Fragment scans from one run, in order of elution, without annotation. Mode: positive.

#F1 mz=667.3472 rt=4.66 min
510.1887	10
566.2491	5
621.3107	14
622.3116	100
626.3153	6

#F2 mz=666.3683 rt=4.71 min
433.1530	4
509.1847	12
565.2484	9
621.3105	100
666.3679	88

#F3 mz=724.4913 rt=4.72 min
621.3116	5
622.3167	14
623.3160	44
683.2305	100

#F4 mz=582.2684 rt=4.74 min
223.0527	10
271.2025	7
279.1130	8
397.0778	5
453.1284	9
509.1884	33
565.2489	100
582.2760	12

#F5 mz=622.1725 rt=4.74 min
223.0525	38
271.2055	18
279.1143	30
335.1774	25
453.1228	43
454.1271	29
509.1862	100
510.1892	95
565.2491	60
566.2521	85

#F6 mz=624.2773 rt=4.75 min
223.0514	19
224.0562	17
280.1209	18
455.1269	29
456.1347	17
510.1891	23
511.1890	68
512.1916	100
567.2546	37
568.2556	86

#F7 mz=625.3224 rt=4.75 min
223.0503	6
279.1151	7
509.1838	29
512.1921	6
513.1906	7
513.2095	6
565.2468	77
568.2567	6
569.2576	15
625.3201	100

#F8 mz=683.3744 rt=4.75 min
510.1891	14
511.1909	18
566.2521	8
567.2555	17
621.3165	5
622.3136	20
623.3176	100

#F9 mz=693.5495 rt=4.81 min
73.0785	2
184.0737	35
185.0769	6
186.0800	2
509.1813	4
565.2479	5
621.3132	21
693.5463	100

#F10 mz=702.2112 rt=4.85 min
207.0324	27
223.0621	42
266.9971	22
281.0533	47
341.0217	44
355.0734	89
371.0982	100
429.0877	47
445.1200	77
702.2106	99

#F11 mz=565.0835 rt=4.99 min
116.9682	4
195.0359	28
310.9970	6
329.0078	14
371.0535	100
565.0812	9

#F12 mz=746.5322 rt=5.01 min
184.0722	21
185.0820	1
220.1693	2
746.5389	100

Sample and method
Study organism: Homo sapiens/Rattus norvegicus
Sample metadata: method: QTOF positive mode
Dataset: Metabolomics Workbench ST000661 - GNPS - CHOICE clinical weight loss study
